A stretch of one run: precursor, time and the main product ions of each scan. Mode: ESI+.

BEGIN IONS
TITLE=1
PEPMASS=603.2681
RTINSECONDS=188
209.0491 5
227.0577 14
245.0700 21
263.0794 21
264.0869 4
415.1638 100
416.1667 17
433.1720 5
END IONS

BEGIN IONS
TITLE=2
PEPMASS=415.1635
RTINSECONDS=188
166.0145 3
171.0280 8
179.0360 4
189.0422 11
209.0461 15
218.1978 3
219.0786 3
227.0597 35
245.0669 43
246.0695 3
263.0793 65
263.1250 3
264.0894 3
265.0852 4
281.0882 4
342.7405 3
357.0839 3
415.1629 100
END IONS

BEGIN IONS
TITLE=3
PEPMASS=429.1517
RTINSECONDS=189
97.0642 7
151.0089 6
179.0705 7
195.0664 6
207.0607 6
211.1065 8
232.0201 6
232.0718 32
233.0736 9
237.0070 7
261.0414 24
279.0467 6
333.1310 9
358.0806 7
360.1611 6
398.0299 9
398.1297 7
429.1459 100
END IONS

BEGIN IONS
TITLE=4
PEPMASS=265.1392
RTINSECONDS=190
117.9829 7
123.0838 11
143.0844 7
149.0903 10
155.0599 7
198.0374 7
201.0810 7
212.9101 8
217.0584 13
217.0821 8
231.0485 7
234.1172 8
236.1837 7
245.0662 7
246.9703 7
249.1162 11
250.1218 8
265.1404 100
END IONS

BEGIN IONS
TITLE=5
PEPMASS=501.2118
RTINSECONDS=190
153.0521 10
162.1346 9
180.0306 10
189.1295 11
273.9495 8
282.0546 9
301.1314 8
304.9064 9
373.1223 9
405.0425 10
432.9931 10
443.0237 10
446.2188 9
458.1239 9
463.0096 11
491.7681 9
499.1519 13
501.2058 100
END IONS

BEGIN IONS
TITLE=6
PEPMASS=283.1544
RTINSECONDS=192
93.0238 6
133.0856 7
137.9400 8
147.0817 7
153.1244 9
162.9943 7
168.0177 8
197.0821 6
219.0916 9
225.1387 7
228.9619 8
235.0045 9
236.0997 9
241.0703 7
243.1344 6
264.9925 11
267.1487 6
283.1519 100
END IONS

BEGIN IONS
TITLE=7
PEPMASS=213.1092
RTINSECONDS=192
97.0628 8
98.9841 8
106.0351 7
125.9852 18
137.0930 10
167.1100 8
177.1652 10
195.1234 17
195.9057 9
213.1077 100
END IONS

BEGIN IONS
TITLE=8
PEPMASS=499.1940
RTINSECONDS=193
137.9969 6
140.0709 6
175.0677 6
214.9906 8
221.0889 5
237.0585 6
240.9469 6
244.9449 7
273.0990 7
296.8875 6
307.9470 6
370.9231 6
375.1347 8
388.9721 6
402.1404 7
408.2707 8
497.2347 8
499.1917 100
END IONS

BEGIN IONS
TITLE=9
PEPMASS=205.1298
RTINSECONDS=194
110.0670 8
116.9656 6
121.0686 8
133.0939 7
136.1192 8
149.1215 8
152.9880 5
162.9697 7
165.1253 6
169.0544 7
173.0520 7
175.0280 8
175.0713 6
178.1248 11
180.9781 4
184.0744 17
187.9832 7
205.1313 100
END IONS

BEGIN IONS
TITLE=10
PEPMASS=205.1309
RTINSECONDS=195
84.9564 7
105.0312 11
115.0362 8
147.0423 4
149.0602 6
169.0644 5
178.1211 17
191.0263 8
193.1110 11
196.0584 4
197.0153 4
203.1061 7
205.1279 100
END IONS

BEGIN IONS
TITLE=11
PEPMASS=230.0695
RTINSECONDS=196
77.0384 4
105.0329 62
106.0338 7
149.0582 31
150.0607 24
160.9914 5
163.0250 7
179.0013 10
181.0362 8
197.0110 18
198.0147 3
207.0515 8
212.0976 7
215.0210 29
216.0249 5
225.0633 9
226.0661 3
230.0694 100
END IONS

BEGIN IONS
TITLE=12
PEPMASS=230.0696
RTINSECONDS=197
105.0327 78
106.0365 10
149.0584 30
150.0619 39
151.0575 3
160.9912 10
163.0258 8
179.0015 13
181.0339 5
197.0103 27
198.0177 4
207.0549 8
212.0971 9
215.0223 27
225.0606 8
230.0700 100
END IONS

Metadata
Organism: Homo sapiens
Acquired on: maXis impact HD
Study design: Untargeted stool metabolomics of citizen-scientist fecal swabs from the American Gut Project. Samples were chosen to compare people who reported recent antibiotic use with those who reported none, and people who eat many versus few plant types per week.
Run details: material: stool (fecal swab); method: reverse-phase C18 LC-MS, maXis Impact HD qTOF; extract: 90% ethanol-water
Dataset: American Gut Phase 1 - Metabolomics
